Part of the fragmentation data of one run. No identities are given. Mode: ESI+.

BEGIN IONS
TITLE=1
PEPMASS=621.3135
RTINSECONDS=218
116.0710 15
162.0565 9
177.0541 85
178.0558 12
187.1426 10
207.0652 23
215.1385 11
218.1016 8
220.1174 14
222.0952 13
263.1396 29
265.1556 15
269.9324 8
290.9293 8
293.1408 14
295.1620 24
311.9457 9
313.1509 8
313.1745 10
323.1610 16
329.9620 12
331.1823 8
331.9515 11
333.9423 10
341.1774 8
351.9601 11
353.9535 10
393.9721 28
413.9779 17
415.9706 25
455.9864 37
475.9926 46
477.9890 61
540.0038 100
541.0078 9
558.0133 41
END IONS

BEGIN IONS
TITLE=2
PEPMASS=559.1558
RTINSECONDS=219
86.0972 2
109.0294 4
116.0702 2
120.0801 2
130.0447 2
134.0613 3
146.0609 5
162.0544 100
163.0574 12
177.0529 4
190.0488 38
191.0541 5
208.0586 17
215.1326 2
221.1269 5
229.1569 2
262.0697 3
269.1484 6
279.1362 5
316.0836 4
334.0935 3
END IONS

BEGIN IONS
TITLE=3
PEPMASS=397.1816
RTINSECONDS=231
93.0690 5
103.0537 4
105.0673 5
110.0691 7
113.0613 8
119.0538 7
120.0806 6
122.0547 7
126.0250 5
136.0767 11
137.1329 5
142.0380 5
142.0694 5
144.0788 8
148.0751 27
150.0924 9
151.0731 8
157.0913 6
158.0692 8
162.0542 7
162.0879 8
163.0421 6
164.1044 13
173.0797 7
174.1003 5
176.1084 24
183.1055 5
184.1162 5
188.1066 16
190.1215 12
192.1403 33
204.1081 10
216.1365 48
234.1474 100
235.1466 14
263.1563 5
END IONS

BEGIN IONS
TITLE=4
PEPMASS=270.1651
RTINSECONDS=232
84.0728 3
91.0558 6
95.0858 3
106.0765 2
112.1116 12
118.0413 4
119.0495 30
120.0549 5
123.1191 2
129.1363 6
132.0581 2
133.0645 8
135.0464 2
137.0725 3
147.0438 100
148.0481 10
149.0548 3
150.0654 19
151.1117 2
153.1015 4
155.0795 3
155.1008 5
155.1202 10
163.0762 22
165.0911 4
176.0462 4
189.0999 2
190.0839 5
191.0689 52
192.0755 10
204.0987 7
209.0955 3
210.1609 2
233.1031 2
248.1253 9
268.1291 3
END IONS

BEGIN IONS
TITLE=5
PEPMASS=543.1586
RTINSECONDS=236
120.0892 2
128.0480 3
146.0596 100
147.0635 9
148.0449 2
162.0555 17
163.0578 2
174.0541 21
177.0527 5
190.0477 4
192.0615 7
218.0844 2
246.0769 2
END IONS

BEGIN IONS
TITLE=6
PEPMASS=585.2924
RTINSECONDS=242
102.0559 3
108.0443 4
116.0692 10
120.0820 7
121.0773 4
122.0582 6
126.0547 8
138.0534 14
139.0588 4
147.0384 3
166.0493 100
167.0543 14
170.1170 5
177.0515 6
184.0711 7
185.1261 4
207.0657 5
213.1214 6
233.1265 3
239.1495 3
247.1114 3
251.1402 9
263.1428 4
277.1543 4
279.1325 3
293.1561 3
295.1657 22
296.1699 7
297.1511 6
323.1545 6
325.1531 3
416.2286 3
541.2709 3
542.2672 3
558.0114 3
585.2932 12
END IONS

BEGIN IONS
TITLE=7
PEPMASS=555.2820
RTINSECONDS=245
120.0814 7
121.0620 3
129.1041 4
136.0390 100
136.0734 4
137.0428 16
146.0569 3
147.0499 5
162.0496 5
168.1433 3
173.0656 3
177.0540 7
183.1147 3
195.1101 3
204.1021 4
207.0664 4
208.0701 3
213.1106 4
215.1381 4
216.1413 3
221.1303 5
224.1092 3
243.1104 3
249.1235 4
250.1223 5
251.1585 4
265.1539 20
266.1577 3
299.1361 3
300.1412 3
335.1411 4
368.0749 3
416.2177 4
511.2518 4
512.2568 5
555.2759 7
END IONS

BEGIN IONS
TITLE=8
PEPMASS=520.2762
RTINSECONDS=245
98.0573 3
116.0680 7
120.0786 6
126.0557 3
135.1155 3
145.0264 8
146.0613 5
147.0442 5
162.0338 3
162.0535 15
168.1358 3
169.0943 3
177.0532 9
178.0571 4
183.1147 4
187.0759 5
187.1068 3
201.1167 4
208.0575 3
215.0990 6
215.1548 3
221.0891 4
239.1392 3
240.1335 10
242.1480 3
243.0695 3
258.1457 3
260.1967 3
263.1387 3
271.0221 7
271.0571 100
272.0605 18
273.0699 4
301.1179 3
301.1737 3
449.9538 3
END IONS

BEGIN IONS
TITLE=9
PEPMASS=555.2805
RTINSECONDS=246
91.0533 4
109.1023 4
120.0864 8
133.1028 6
136.0383 100
137.0936 4
143.1106 4
146.0601 20
147.0430 13
158.1307 5
174.0584 5
177.0524 8
183.1426 5
199.1050 5
205.1574 5
208.0581 5
211.1163 6
221.1321 7
231.1306 4
244.1331 4
246.1076 8
251.9077 4
253.1464 4
262.1606 5
263.1759 5
265.1034 4
265.1488 10
266.1548 5
267.1697 4
268.0870 5
290.1762 6
293.1429 6
311.1358 5
402.9743 5
408.2105 5
511.2496 9
END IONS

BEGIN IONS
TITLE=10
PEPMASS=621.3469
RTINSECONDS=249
116.0726 7
120.0773 5
125.9905 8
146.0611 7
148.0023 10
162.0518 10
177.0569 7
218.0989 5
229.1525 6
234.1166 8
252.1187 15
264.1245 5
291.9428 6
311.1721 23
329.1815 16
331.9571 11
339.1726 23
347.1978 4
351.9473 6
353.9553 6
357.1765 8
375.1949 6
393.9697 26
395.9738 4
413.9805 14
415.9729 19
416.9625 4
452.2564 5
455.9862 11
457.9758 8
475.9915 15
477.9889 45
540.0066 100
540.3082 6
541.0136 10
558.0156 41
END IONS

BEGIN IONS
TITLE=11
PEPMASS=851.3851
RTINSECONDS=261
147.0434 9
175.0370 2
177.0548 100
178.0587 10
179.0599 4
190.0506 3
217.1404 3
235.1402 38
236.1479 4
248.1246 4
261.1240 4
262.1244 3
265.1526 95
266.1580 15
267.1628 6
291.1313 12
411.1899 59
412.1913 18
413.1945 4
441.2005 58
442.2039 19
443.2054 4
462.2627 2
463.1897 4
END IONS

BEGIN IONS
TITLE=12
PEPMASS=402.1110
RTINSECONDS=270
93.0707 3
130.0534 3
182.0535 2
194.0632 2
226.1747 2
228.0464 100
229.0482 22
230.0507 5
256.0452 11
274.0564 3
END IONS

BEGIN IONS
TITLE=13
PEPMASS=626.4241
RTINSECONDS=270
115.0862 20
146.0591 11
149.0609 13
157.1321 16
162.0575 11
177.0546 12
181.0479 26
181.0884 11
185.1263 47
191.0686 11
193.1311 11
198.1244 19
199.1797 14
207.0620 11
211.1377 12
215.1364 15
216.1351 28
227.1743 30
228.1794 16
268.1654 12
286.1703 17
298.2097 25
311.2130 11
329.2227 16
381.2584 13
382.2459 11
383.2965 17
400.2597 11
484.3404 11
513.3367 38
542.0050 12
608.4274 16
623.0309 79
623.9926 12
624.0385 23
626.4208 100
END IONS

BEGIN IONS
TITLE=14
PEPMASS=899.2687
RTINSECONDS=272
146.0600 14
174.0542 30
177.0544 29
184.0706 6
190.0498 6
191.1111 8
192.0295 6
192.0664 28
193.0702 6
205.1204 6
207.0634 100
208.0557 5
248.0976 6
268.0865 8
277.2155 10
279.1899 6
282.0752 7
288.2279 6
293.2011 6
298.0997 6
300.0948 12
300.1781 5
303.0784 9
307.2362 6
316.0799 11
318.0896 7
330.1479 6
335.1104 6
336.1041 30
352.0065 5
441.1914 5
445.1496 7
455.1982 10
478.2543 6
877.4218 6
879.2162 6
END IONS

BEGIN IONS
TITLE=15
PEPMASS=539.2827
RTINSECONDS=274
94.0638 4
116.0687 7
126.0242 6
147.1164 4
148.0034 100
150.0027 5
151.0740 4
161.1318 6
177.0608 4
181.1156 4
187.1386 4
196.0726 4
200.1493 6
209.1312 6
213.1626 4
249.1565 4
280.1677 5
283.0912 5
311.0640 4
313.1814 4
359.2375 15
377.2426 5
379.2427 4
395.2473 17
396.2462 4
413.2722 12
414.2653 6
433.1852 4
484.2535 15
485.2503 5
486.2470 4
502.2659 13
503.2528 8
504.2588 5
520.2624 8
539.2770 5
END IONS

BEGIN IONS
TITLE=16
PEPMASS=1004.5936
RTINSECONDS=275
148.0597 9
190.0504 12
194.0742 9
205.0676 4
208.0569 8
229.0956 5
229.1523 54
230.1562 8
261.1588 16
295.2419 6
315.2037 4
316.0945 6
329.2068 4
334.0897 5
352.1048 8
374.2425 66
375.2458 16
379.1174 5
462.2589 15
462.2895 9
464.2588 5
480.2746 10
481.2596 6
487.2569 5
489.2493 5
489.3060 100
490.3121 20
491.3165 9
498.2875 15
499.1878 4
500.2114 4
516.3054 6
518.2911 4
555.2842 7
566.3312 6
797.7469 4
END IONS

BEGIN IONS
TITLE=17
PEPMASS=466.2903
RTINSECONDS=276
110.0592 10
117.0351 8
121.1016 10
126.0220 11
136.0632 15
137.0657 25
147.1103 11
152.0545 13
156.0780 19
157.1339 10
158.1325 10
175.1117 9
175.1409 12
177.0555 13
177.0904 21
179.0643 8
189.0897 11
189.1235 8
209.1314 8
217.1363 12
223.1524 10
233.0811 13
257.1520 16
271.2088 9
275.1692 18
277.0559 9
277.1281 9
292.1570 10
293.1812 14
372.1405 8
380.2910 9
420.2883 24
421.2935 16
449.3064 11
464.2749 19
466.2867 100
END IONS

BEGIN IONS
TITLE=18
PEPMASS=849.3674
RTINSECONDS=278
119.0471 5
147.0430 48
169.0959 6
177.0541 89
178.0585 7
207.0658 14
208.0580 5
235.1717 5
245.1873 8
248.1321 5
265.1539 6
282.1824 4
295.2264 4
323.0901 22
324.0953 9
411.1942 31
412.1957 11
413.2790 15
416.2586 4
422.1655 7
437.1794 8
439.1879 100
440.1885 29
441.1882 5
446.2525 8
447.2753 4
466.1754 5
558.2311 6
585.2245 30
586.2271 16
587.2338 6
588.2472 5
615.2281 34
616.2392 15
617.2316 6
720.3721 4
END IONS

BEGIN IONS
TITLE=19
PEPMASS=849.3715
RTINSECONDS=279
117.0732 5
130.0514 5
145.0283 7
146.0558 5
147.0428 33
169.0985 9
177.0535 100
178.0656 6
190.0507 6
225.1053 8
245.1845 9
282.1845 18
292.1258 10
308.2242 9
316.0758 5
323.0897 29
326.2336 14
411.1927 22
412.2090 12
413.2741 48
414.2768 14
437.1644 10
439.1884 81
440.1859 18
466.1764 6
524.2759 7
573.3085 6
585.2257 19
586.2264 17
587.2356 13
607.2839 10
615.2352 24
616.2352 10
617.2483 6
720.3790 8
721.3651 5
END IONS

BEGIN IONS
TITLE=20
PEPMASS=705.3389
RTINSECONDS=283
126.0215 5
136.0780 6
138.0630 7
146.0557 6
162.0527 39
163.0624 6
165.0922 10
168.0518 6
173.1356 5
177.0565 9
181.0515 8
190.0246 5
190.0508 40
197.0834 13
207.0618 10
208.0583 100
209.0643 9
211.1448 7
227.1757 7
229.1477 7
241.0887 6
263.1400 9
264.1417 5
278.0661 5
310.1831 8
328.1305 5
331.0794 12
337.2523 7
352.1639 6
353.0889 5
355.2776 5
462.2680 10
463.2766 5
464.2729 5
480.2785 18
703.3870 6
END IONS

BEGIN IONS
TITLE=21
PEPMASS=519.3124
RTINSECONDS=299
107.0546 7
110.0713 10
119.0488 7
120.0806 6
138.0582 6
145.0656 6
145.0832 9
146.0666 9
148.0023 14
167.1040 7
170.0611 9
173.0835 7
175.1156 9
177.0544 7
177.0897 6
180.0569 6
186.1325 8
201.1679 14
204.0887 6
205.1157 7
208.0636 8
271.1609 9
275.1746 7
310.1748 12
317.2119 8
346.1873 8
367.2083 6
383.2900 8
389.2416 8
415.2648 6
439.2840 8
447.2904 100
448.2886 16
464.2844 10
486.2569 8
519.3140 71
END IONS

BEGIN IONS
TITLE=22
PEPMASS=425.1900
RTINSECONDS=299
84.0830 6
93.0749 8
109.1015 7
110.0700 7
117.0320 6
119.0490 9
135.0658 6
145.0283 12
147.0424 79
147.1199 13
175.0396 8
175.1119 7
177.0539 100
178.0578 15
183.1042 6
184.1209 6
193.1710 6
199.1311 6
209.1285 7
231.1357 6
246.1877 7
253.1471 11
259.1877 8
277.2146 11
293.1834 7
295.2012 7
308.0655 12
317.1973 6
325.0955 16
351.0850 28
355.2807 13
364.2896 11
378.2152 6
379.3115 7
407.3254 9
423.2244 8
END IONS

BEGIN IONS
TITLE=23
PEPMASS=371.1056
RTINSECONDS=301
117.0691 2
119.0855 5
122.0270 3
125.9915 2
131.0839 2
133.0660 3
135.1082 2
182.0607 18
183.0602 2
183.1089 2
184.0755 3
185.0956 2
185.1359 2
191.1402 2
193.1323 2
194.0572 2
197.0808 2
200.0492 5
209.1267 2
213.0278 3
217.1602 2
228.0463 100
229.0468 16
230.0394 5
256.0414 5
274.9603 2
281.0900 2
327.1660 3
END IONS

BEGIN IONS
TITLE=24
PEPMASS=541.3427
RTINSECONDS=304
96.0832 8
116.0717 9
120.0814 14
138.0890 40
139.0915 17
140.1066 10
150.0882 26
161.0967 13
164.0763 8
165.0912 9
173.1194 8
175.0854 10
176.0784 9
177.0516 16
194.0965 9
198.1111 9
204.1063 8
207.1472 12
210.0948 8
216.1183 13
227.1758 10
229.1543 10
235.1443 9
245.1864 9
251.1730 100
252.1772 25
253.0928 8
279.1684 33
439.2989 29
451.2862 14
457.3131 24
469.3004 16
487.3028 8
488.3240 10
505.3322 13
523.3399 12
END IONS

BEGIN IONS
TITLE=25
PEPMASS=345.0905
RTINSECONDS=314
100.0214 5
105.0650 4
111.0740 5
153.1238 5
154.0670 4
155.0541 12
159.0886 6
165.0896 12
171.1105 5
173.0980 5
175.0723 5
179.1017 6
182.0598 19
184.0691 5
185.0039 5
185.0489 4
194.0625 6
204.1418 5
228.0455 100
229.0529 21
230.0536 5
282.2606 4
END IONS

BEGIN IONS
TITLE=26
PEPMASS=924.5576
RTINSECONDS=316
175.0724 3
177.0557 5
183.1294 3
193.0889 2
193.1122 3
202.0916 2
213.1256 3
244.1201 3
270.1404 4
288.1892 2
324.0916 3
326.2682 2
332.2574 2
337.1219 2
350.2979 2
361.2846 6
362.2997 3
365.3245 3
379.2965 39
380.3069 13
385.1819 2
397.3077 4
403.1455 3
425.2185 3
428.2360 3
466.1845 3
466.2138 3
466.3144 100
467.3231 31
468.3142 5
473.1655 2
505.1920 2
543.3175 2
546.3365 3
548.2481 3
922.0086 6
END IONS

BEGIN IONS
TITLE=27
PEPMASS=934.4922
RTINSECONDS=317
117.0789 5
177.0544 10
212.0693 6
213.1307 6
239.0579 6
261.1625 6
263.0836 7
263.1401 69
264.1353 25
269.1502 18
344.2551 6
354.2349 6
361.2787 34
367.3299 6
377.2352 6
379.2589 8
379.2968 100
380.3039 24
400.2475 6
416.1683 7
416.2141 13
417.3361 5
467.3218 6
495.2152 8
513.2646 6
526.2620 6
529.3066 5
531.2808 19
532.2883 9
557.3068 8
559.2924 7
672.3647 10
704.3755 9
705.3871 8
819.4143 13
934.4893 8
END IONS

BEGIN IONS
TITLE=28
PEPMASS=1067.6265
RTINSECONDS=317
147.0606 3
165.0883 2
177.0542 5
191.0800 3
207.0635 2
209.0790 3
213.1224 4
234.0908 3
281.2410 2
316.1013 3
334.1120 3
343.2808 3
361.2812 21
365.3138 4
378.2940 3
379.2924 100
380.2953 32
381.3001 3
383.3262 6
385.1238 2
418.2716 2
426.2910 2
461.2784 2
463.2399 2
487.1867 2
498.1792 3
507.2624 3
580.2060 3
622.0279 3
689.3532 3
920.5646 3
1067.6381 4
END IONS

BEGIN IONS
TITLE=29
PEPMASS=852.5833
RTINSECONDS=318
229.1555 5
246.1466 5
273.1837 3
290.2052 4
344.2606 6
359.2305 5
361.2822 59
362.2879 17
365.3128 9
379.2932 100
380.2969 29
381.3010 4
496.2715 3
END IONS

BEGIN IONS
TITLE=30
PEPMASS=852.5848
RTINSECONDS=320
229.1564 6
273.1836 2
359.2281 4
361.2851 52
362.2901 10
365.3163 8
379.2401 3
379.2938 100
380.2960 20
383.3214 3
END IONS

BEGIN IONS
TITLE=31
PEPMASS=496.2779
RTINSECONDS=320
94.0730 7
95.0864 7
107.0827 17
125.1037 8
136.0645 10
139.0882 7
151.0772 7
154.0832 20
172.0737 8
177.0598 8
177.1405 7
186.0211 8
189.0920 8
197.1406 6
199.1521 7
203.1119 10
205.0876 8
207.1411 10
233.1616 7
260.1992 7
267.1504 10
271.1779 9
285.1606 7
286.1407 27
287.1426 15
298.1402 7
299.0782 7
338.2628 10
353.2185 24
363.1234 8
381.1766 7
399.2225 39
400.2328 13
436.2363 8
453.2862 8
496.2810 100
END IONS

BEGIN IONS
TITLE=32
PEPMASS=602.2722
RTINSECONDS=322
105.0708 4
109.0685 5
123.0813 4
130.0525 13
131.0828 5
146.1020 4
147.0279 5
148.1176 6
151.0780 9
153.0936 5
159.1104 4
161.1320 5
174.0813 6
189.0851 4
218.1700 4
221.1365 6
242.1570 8
252.8647 4
253.1276 5
269.1813 5
273.0632 5
276.1816 5
278.2181 8
285.1234 14
299.0995 5
299.1385 100
300.1422 24
301.1100 6
301.1467 9
303.1443 6
326.2316 5
377.1875 5
423.2777 6
441.2937 5
557.2699 6
558.2591 6
END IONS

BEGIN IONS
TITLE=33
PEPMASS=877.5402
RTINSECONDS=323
147.0520 6
155.0824 5
169.1000 5
177.0554 14
182.0791 5
187.0859 5
194.1180 6
204.0856 6
208.0800 5
220.1084 5
227.0996 5
271.1270 5
351.0878 7
351.2159 5
358.3156 6
361.2800 45
362.2819 13
365.3135 13
379.1898 5
379.2927 100
380.2990 36
384.2753 5
397.3100 5
412.1656 6
422.1742 5
END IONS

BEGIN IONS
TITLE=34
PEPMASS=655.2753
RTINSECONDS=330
81.0703 6
85.0490 6
91.0583 6
102.0579 8
105.0689 7
111.1180 6
135.1104 6
139.0232 7
141.0242 8
147.0366 7
148.0518 6
154.0878 8
158.0893 7
159.1175 8
165.0892 10
169.0984 6
177.0571 11
178.0558 6
187.1393 8
195.1490 6
228.9749 6
259.1743 6
309.0733 6
312.1343 8
331.2244 7
346.1524 6
390.1989 6
423.2592 6
455.1227 6
461.2651 9
462.2588 8
477.2653 7
479.2674 7
480.2711 8
482.2697 6
655.2755 100
END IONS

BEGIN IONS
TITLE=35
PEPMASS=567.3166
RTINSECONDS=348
86.0966 6
109.1030 3
116.0726 4
151.0752 9
170.0949 3
175.0742 2
191.1063 10
193.1535 3
198.0900 62
199.0963 9
205.1240 2
206.1257 2
226.0842 100
227.0885 20
229.1529 5
247.0956 3
311.1783 3
312.1831 3
321.1548 3
339.1356 2
339.1688 8
357.2361 2
END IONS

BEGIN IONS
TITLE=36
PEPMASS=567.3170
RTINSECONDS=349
95.0884 3
103.0325 3
109.0814 3
116.0665 3
147.0389 3
151.0721 13
165.0974 5
167.0704 4
169.0799 3
170.1014 4
175.0715 7
176.0748 6
177.0750 4
187.1048 4
191.1047 11
192.1132 3
193.1546 4
198.0897 82
199.0942 9
200.0935 3
205.1102 4
206.1231 3
207.1425 4
217.0826 7
226.0838 100
227.0880 12
228.0932 3
229.1496 6
241.1514 3
275.2374 3
311.1689 7
321.1529 3
339.1714 11
369.1602 3
370.2710 3
421.3063 3
END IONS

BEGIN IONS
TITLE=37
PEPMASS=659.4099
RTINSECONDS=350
116.0734 6
126.0001 6
136.0766 6
137.1022 7
151.9851 7
161.1358 9
163.1245 6
165.0961 6
167.0770 7
169.1620 6
199.0214 19
210.1160 11
213.0984 7
239.1089 6
261.1551 9
273.1796 6
278.0448 6
300.1217 6
391.2380 6
406.1658 7
423.3282 6
425.0665 7
463.3053 6
477.2407 6
481.3224 11
485.1646 8
495.0809 6
617.0547 7
656.3018 6
657.3831 7
659.4119 100
END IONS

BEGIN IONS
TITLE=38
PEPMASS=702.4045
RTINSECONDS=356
116.0728 4
147.0431 3
151.0773 3
175.1423 3
177.0585 7
179.0840 3
202.0529 3
209.0674 3
215.0839 4
229.1544 6
231.1645 4
237.1360 3
243.1497 4
251.1635 3
253.1063 3
266.1203 3
269.1644 3
287.1738 13
297.1519 3
299.1389 3
321.1243 4
333.1383 12
333.1796 100
334.1819 22
335.1783 5
382.3547 3
428.2517 4
446.2642 5
462.2833 3
474.2569 8
475.1766 3
524.3690 3
525.1781 3
587.3372 4
588.3447 3
646.3546 3
END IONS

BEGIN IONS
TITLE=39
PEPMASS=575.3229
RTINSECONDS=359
98.0998 5
109.0657 6
111.1187 5
124.1087 12
141.0193 6
158.0925 12
161.1274 5
165.0907 7
172.1161 16
177.0547 7
188.1495 7
189.0900 5
196.1009 6
203.1053 7
205.1219 9
206.1016 12
207.1010 7
207.1228 6
229.1508 12
265.2072 6
271.1786 100
272.1842 32
295.0550 6
299.1729 53
300.1690 7
305.2234 7
319.1846 32
320.1919 7
321.1882 7
340.2211 6
347.1753 12
370.2368 6
399.2489 38
412.2540 10
459.3209 6
482.2559 6
END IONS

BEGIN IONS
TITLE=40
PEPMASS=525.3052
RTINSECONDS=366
89.0221 3
93.0615 3
116.0734 3
122.0600 3
129.0666 3
130.0508 3
133.0960 3
147.1091 3
150.1300 3
156.0714 3
163.1467 4
176.1572 3
184.0754 100
184.1285 3
185.0760 11
186.0831 5
189.0923 3
199.1879 3
212.0384 3
222.1630 4
229.1947 3
236.1149 3
246.1608 3
265.1803 3
269.1631 19
270.1232 3
270.1658 6
283.0392 3
297.1587 13
298.1641 4
347.2549 3
397.2408 3
418.2042 3
422.3408 3
426.3538 3
523.3024 3
END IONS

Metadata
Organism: Mus musculus
Acquired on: maXis
Preparation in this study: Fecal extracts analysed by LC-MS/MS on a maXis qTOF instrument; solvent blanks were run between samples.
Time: 24 hours
Method: maXis qTOF, LC-MS/MS
Treatment: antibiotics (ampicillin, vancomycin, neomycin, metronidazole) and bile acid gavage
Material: feces
Project: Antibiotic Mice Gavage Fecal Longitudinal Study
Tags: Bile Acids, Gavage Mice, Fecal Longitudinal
